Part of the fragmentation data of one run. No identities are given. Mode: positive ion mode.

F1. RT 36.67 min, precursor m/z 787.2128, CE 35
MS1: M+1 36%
strong (>30%): 287.095

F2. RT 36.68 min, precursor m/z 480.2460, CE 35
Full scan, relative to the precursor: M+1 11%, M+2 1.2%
strong (>30%): 294.941 317.253 318.227 462.387
medium (5-30%): 300.039 403.229 416.225 422.023 434.246 436.289 463.505 465.966
weak (<5%): 230.996 246.962 249.000 258.972 282.974 312.284 312.981 319.271 348.299 365.218 371.377 399.310 406.852 417.352 433.109 458.280

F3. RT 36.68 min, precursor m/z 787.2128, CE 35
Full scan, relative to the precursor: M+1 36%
strong (>30%): 287.075
medium (5-30%): 288.031

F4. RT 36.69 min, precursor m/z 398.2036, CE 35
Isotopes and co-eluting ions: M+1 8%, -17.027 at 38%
strong (>30%): 173.031 334.865 380.988
medium (5-30%): 155.002 201.108 219.008 258.882 295.069 298.973 316.983 363.091 380.147
weak (<5%): 137.104 190.906 232.862 236.090 281.052 316.117 326.162 338.172 352.272 353.131 361.037 371.337

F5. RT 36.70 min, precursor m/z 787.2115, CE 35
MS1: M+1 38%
strong (>30%): 287.059

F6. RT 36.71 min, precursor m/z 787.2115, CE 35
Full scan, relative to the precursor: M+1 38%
strong (>30%): 287.087
medium (5-30%): 288.094

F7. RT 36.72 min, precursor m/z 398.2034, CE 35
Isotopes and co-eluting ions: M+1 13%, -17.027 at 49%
strong (>30%): 380.882
medium (5-30%): 155.103 172.977 191.072 281.004 294.931 299.108 317.128 335.073 363.069 379.676
weak (<5%): 183.120 197.206 200.976 219.248 235.950 353.249 354.213 367.934 370.389

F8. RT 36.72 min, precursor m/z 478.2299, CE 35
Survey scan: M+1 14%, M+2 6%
strong (>30%): 167.074 460.270
medium (5-30%): 139.061 148.989 172.993 185.181 215.111 231.174 233.082 248.823 275.219 276.897 289.049 317.241 328.938 345.287 355.227 358.228 361.089 369.180 373.314 378.875 397.131 415.367 419.421 442.794 460.993 461.936

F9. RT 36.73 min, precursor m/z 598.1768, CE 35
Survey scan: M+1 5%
strong (>30%): 580.302
medium (5-30%): 458.340 459.206 460.344 478.294 514.300 532.253 544.268 562.293 578.206 579.449
weak (<5%): 457.299 477.237 502.300 526.301 530.290 531.246 560.167 561.317

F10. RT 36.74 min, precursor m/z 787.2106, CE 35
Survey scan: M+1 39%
strong (>30%): 287.140
medium (5-30%): 288.087

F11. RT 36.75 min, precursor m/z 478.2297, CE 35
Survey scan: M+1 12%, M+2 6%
strong (>30%): 148.983 167.076 346.281 397.188 415.237 441.912 460.290
medium (5-30%): 138.956 172.924 182.145 184.055 229.129 231.227 249.117 253.031 263.040 277.126 311.012 328.913 331.342 361.365 373.159 388.272 432.759 434.449 442.958 459.234 461.190

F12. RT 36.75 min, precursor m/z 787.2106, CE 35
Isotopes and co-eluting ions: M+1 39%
strong (>30%): 287.089 288.111
medium (5-30%): 289.168

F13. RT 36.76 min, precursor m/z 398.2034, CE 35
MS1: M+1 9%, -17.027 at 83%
strong (>30%): 334.952 380.283 380.927
medium (5-30%): 173.026 299.014 317.230 363.199
weak (<5%): 191.094 201.006 219.058 236.218 281.070 295.002 378.776

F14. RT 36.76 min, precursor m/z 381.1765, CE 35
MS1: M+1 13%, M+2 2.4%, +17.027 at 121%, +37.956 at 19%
strong (>30%): 353.289 363.170
medium (5-30%): 114.933 129.092 172.857 174.139 188.917 219.096 241.165 269.145 317.882 335.167 337.224 339.398 341.186 354.233 362.311 363.855
weak (<5%): 161.110 163.017 193.133 200.941 233.116 264.238 266.201 297.273 320.316 358.115

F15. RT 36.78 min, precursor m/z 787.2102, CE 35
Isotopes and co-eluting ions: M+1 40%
strong (>30%): 287.076 288.121
medium (5-30%): 289.132

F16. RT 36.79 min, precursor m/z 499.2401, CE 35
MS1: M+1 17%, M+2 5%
strong (>30%): 481.222
medium (5-30%): 379.103 399.407 412.228 461.187 463.358
weak (<5%): 251.031 267.238 308.314 319.061 455.253 490.132 492.763

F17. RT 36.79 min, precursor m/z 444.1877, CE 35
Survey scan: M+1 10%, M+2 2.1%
strong (>30%): 417.193 426.259
medium (5-30%): 254.051 264.307 314.961 318.906 337.141 374.129 427.289 434.847 437.661
weak (<5%): 277.046 408.314

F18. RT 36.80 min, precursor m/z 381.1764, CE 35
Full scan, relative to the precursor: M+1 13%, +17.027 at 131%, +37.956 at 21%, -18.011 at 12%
strong (>30%): 129.056 172.953 336.139 362.312 363.286
medium (5-30%): 117.009 130.028 157.061 173.807 205.262 218.198 219.051 224.196 241.114 243.038 248.936 278.739 282.968 293.133 308.269 312.129 321.146 330.840 337.284 353.967 359.720 364.306
weak (<5%): 325.227

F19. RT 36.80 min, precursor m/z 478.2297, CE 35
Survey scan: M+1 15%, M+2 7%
strong (>30%): 167.147 460.355
medium (5-30%): 143.949 193.149 223.183 225.113 231.212 233.131 235.013 248.994 289.133 329.270 331.382 338.728 345.779 349.026 358.318 365.337 388.222 397.488 413.913 415.388 432.141 433.065 433.952 441.079 461.365 469.699

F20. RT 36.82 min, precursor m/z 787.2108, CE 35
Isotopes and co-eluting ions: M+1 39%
strong (>30%): 287.085 288.069
medium (5-30%): 289.048

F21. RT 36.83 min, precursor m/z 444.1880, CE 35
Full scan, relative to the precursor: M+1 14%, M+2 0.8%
strong (>30%): 247.089 299.359 417.325 425.404 426.322
medium (5-30%): 135.093 222.099 227.183 283.098 291.335 298.178 309.339 319.175 327.098 359.288 366.257 408.288 415.332

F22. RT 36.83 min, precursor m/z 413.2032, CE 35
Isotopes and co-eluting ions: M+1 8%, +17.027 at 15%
strong (>30%): 395.262
medium (5-30%): 119.988 154.961 177.230 211.195 235.167 238.045 269.086 272.117 277.112 287.205 294.179 295.220 301.017 302.170 323.254 341.147 352.345 359.324 367.048 369.684 373.360 381.349 384.472 396.315 397.468 398.804
weak (<5%): 383.039

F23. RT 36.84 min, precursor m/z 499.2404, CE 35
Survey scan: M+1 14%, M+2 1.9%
strong (>30%): 461.162 481.296
medium (5-30%): 352.352 379.165 407.762 413.717 428.454 437.402 456.542 463.235 492.855
weak (<5%): 150.122 185.153 292.298 337.001 367.284 390.687 398.383 401.391 412.106 429.829 438.153 451.509 465.487

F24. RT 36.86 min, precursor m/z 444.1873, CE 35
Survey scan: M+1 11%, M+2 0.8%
strong (>30%): 230.162 246.936 264.980 281.804 287.295 297.213 323.241 417.363 426.336
medium (5-30%): 201.189 227.833 312.319 379.463 384.968 400.285

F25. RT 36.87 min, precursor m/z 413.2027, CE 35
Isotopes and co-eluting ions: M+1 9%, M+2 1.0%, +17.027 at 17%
strong (>30%): 367.163 377.270 394.790
medium (5-30%): 183.847 191.091 209.125 217.011 239.174 271.290 273.237 282.054 294.989 310.198 315.933 318.352 331.173 336.393 343.137 368.304 369.335 371.697 385.473 398.831

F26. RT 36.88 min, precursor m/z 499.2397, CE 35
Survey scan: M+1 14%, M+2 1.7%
strong (>30%): 481.298
medium (5-30%): 185.079 428.525 438.021 461.536 463.290 489.497
weak (<5%): 190.117 221.038 227.852 274.231 296.081 301.178 345.233 361.256 384.124 387.408 390.135 413.839 427.381 437.381 445.457 492.830

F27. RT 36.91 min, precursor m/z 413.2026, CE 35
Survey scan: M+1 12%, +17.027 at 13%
strong (>30%): 251.146 366.984 394.704
medium (5-30%): 162.966 170.020 204.870 213.175 243.115 268.073 271.113 281.260 299.273 301.358 304.255 312.909 321.274 327.250 336.071 351.382 353.067 369.145 377.209 397.972

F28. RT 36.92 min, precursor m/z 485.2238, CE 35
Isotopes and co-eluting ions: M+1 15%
strong (>30%): 333.226 335.251
medium (5-30%): 467.429
weak (<5%): 275.135 323.039 395.242 466.565 475.368

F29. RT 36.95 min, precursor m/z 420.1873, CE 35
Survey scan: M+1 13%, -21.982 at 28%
strong (>30%): 223.068 258.910 295.067
medium (5-30%): 240.219 241.012 252.868 258.290 270.942 284.103 288.070 294.186 299.183 402.318 402.955
weak (<5%): 133.052 137.112 163.026 175.142 209.027 277.192 289.725 291.321 300.301 358.353 392.353 396.737 401.491

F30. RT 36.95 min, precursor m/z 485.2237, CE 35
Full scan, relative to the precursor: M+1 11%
strong (>30%): 333.151 335.248 467.372
medium (5-30%): 353.363 466.705
weak (<5%): 275.127 336.169 409.340 421.395 439.169

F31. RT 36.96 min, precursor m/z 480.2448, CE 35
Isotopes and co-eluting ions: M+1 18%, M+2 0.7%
strong (>30%): 319.164 463.313
medium (5-30%): 300.134 301.013 317.045 318.221 423.063 445.222 464.424
weak (<5%): 166.938 240.100 257.925 348.413 350.108 365.960 383.457 421.035 424.077 433.504

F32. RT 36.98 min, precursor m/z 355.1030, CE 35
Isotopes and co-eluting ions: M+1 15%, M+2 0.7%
strong (>30%): 162.968
medium (5-30%): 193.094
weak (<5%): 145.016 337.035

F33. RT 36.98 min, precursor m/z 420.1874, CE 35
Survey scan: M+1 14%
strong (>30%): 222.973 258.920 270.855 294.930 402.671
medium (5-30%): 240.187 240.991 258.130
weak (<5%): 149.849 161.047 180.177 205.141 253.183 401.682 411.396

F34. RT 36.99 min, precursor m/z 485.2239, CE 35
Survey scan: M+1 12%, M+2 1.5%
strong (>30%): 333.239 335.214
medium (5-30%): 466.795 467.441
weak (<5%): 275.189 441.151

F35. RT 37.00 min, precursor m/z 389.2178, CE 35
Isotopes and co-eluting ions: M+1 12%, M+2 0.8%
strong (>30%): 227.137
medium (5-30%): 149.060 173.153 191.100 209.075 345.028 346.232 371.313 382.676
weak (<5%): 232.181 245.114 312.918 326.826 329.021 340.393 352.709 357.194

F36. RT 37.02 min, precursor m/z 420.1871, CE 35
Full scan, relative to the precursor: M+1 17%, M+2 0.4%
strong (>30%): 222.995 258.791 295.049
medium (5-30%): 150.065 240.245 240.907 252.907 270.886 288.213 402.355 403.034
weak (<5%): 127.061 132.908 175.031 205.132 217.048 401.359

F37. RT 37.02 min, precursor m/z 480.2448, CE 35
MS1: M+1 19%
strong (>30%): 317.287 318.253
weak (<5%): 196.212 262.147 376.287 399.930 421.891 436.507 444.533 462.330 463.306 469.506 471.238

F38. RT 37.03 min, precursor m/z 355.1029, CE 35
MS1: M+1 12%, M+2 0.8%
strong (>30%): 162.962
medium (5-30%): 326.351
weak (<5%): 144.990 193.136 337.190

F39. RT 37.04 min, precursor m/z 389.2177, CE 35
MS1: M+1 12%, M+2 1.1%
strong (>30%): 191.113 227.113
medium (5-30%): 162.984 173.121 209.044 371.285
weak (<5%): 148.961 357.094

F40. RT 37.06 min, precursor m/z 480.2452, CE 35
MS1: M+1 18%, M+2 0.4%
strong (>30%): 317.209 318.168
medium (5-30%): 232.142 286.028 422.165 462.329 463.486
weak (<5%): 197.074 230.241 254.171 255.022 276.110 320.069 347.152 348.182 366.944 377.861 434.051 435.425 436.342

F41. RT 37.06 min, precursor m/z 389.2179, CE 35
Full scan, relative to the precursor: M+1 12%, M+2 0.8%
strong (>30%): 227.070
medium (5-30%): 173.110 191.148 209.080 371.279
weak (<5%): 163.019

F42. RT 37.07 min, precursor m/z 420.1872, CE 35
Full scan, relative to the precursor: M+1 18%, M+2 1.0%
strong (>30%): 258.909 294.899 402.464 403.193
medium (5-30%): 165.097 222.976 240.742 272.019 332.774 377.369 403.946
weak (<5%): 194.017 205.017 227.106 260.248 270.864 287.978 292.367 296.257 323.294 349.997 355.272 358.050 373.260 385.374 394.215 397.939 406.383

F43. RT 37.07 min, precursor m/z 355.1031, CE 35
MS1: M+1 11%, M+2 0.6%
strong (>30%): 162.916
medium (5-30%): 326.337 327.402
weak (<5%): 144.977 193.167 336.393 337.314

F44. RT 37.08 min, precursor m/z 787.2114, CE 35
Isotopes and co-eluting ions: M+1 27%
strong (>30%): 287.102

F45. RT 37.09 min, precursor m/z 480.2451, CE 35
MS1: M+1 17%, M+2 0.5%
strong (>30%): 317.335 318.242
medium (5-30%): 414.180 415.043 436.383 445.034 462.396
weak (<5%): 282.808 330.179 381.097 389.875 394.223 458.920

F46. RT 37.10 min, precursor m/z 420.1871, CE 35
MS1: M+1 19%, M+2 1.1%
strong (>30%): 223.038 259.235 294.995 402.481
medium (5-30%): 224.056 240.986 249.754 259.991 270.855 292.226 295.976 299.105 351.170 361.186 376.131 377.252 403.365
weak (<5%): 218.980 251.163 300.786 332.117 341.026 359.189 385.941 393.278 404.049 411.448

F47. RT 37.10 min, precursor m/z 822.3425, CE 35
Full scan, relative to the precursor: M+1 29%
strong (>30%): 358.402 420.304 477.676 631.228 667.126 688.979 736.115 751.769 778.555 803.534 804.309

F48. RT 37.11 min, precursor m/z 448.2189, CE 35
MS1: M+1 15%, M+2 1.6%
strong (>30%): 223.078 429.360 430.317
medium (5-30%): 175.161 178.121 198.847 254.969 258.051 286.027 294.288 317.108 345.141 359.139 363.774 377.296 383.723 391.788 393.671 398.269 404.654 427.873 439.720

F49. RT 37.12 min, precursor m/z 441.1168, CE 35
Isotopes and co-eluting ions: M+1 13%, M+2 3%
strong (>30%): 309.111
medium (5-30%): 396.398 397.369 422.992 423.681
weak (<5%): 160.160 175.150 176.047 191.914 200.921 245.017 251.199 272.031 336.745 354.225 355.293 366.953 368.024 394.169 395.151 398.011 419.457

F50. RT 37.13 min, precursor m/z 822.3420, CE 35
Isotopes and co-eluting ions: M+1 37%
strong (>30%): 457.185 480.581 563.202 641.392 642.539 692.688 721.745 734.752 735.394 736.536 778.371 803.630
medium (5-30%): 274.025 405.301 420.170 462.419 577.215 658.213 659.422 690.137 700.654

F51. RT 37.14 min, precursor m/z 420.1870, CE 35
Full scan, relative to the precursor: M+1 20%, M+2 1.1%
strong (>30%): 222.972 258.865 294.945 402.759
medium (5-30%): 240.784 253.140 258.224 270.781 402.098 403.384
weak (<5%): 145.029 175.133 205.114 223.871 259.912 277.009 287.264 296.106 310.928 375.409 377.443 380.116 404.088

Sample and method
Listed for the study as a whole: Petroselinum crispum, blank sample
MS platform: LTQ-FT (Thermo Fisher Scientific)
This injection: cultivar: Paramount; organism: Petroselinum crispum; treatment: cultivation shelf grown
Title: LC-MS analysis of parsley
Repository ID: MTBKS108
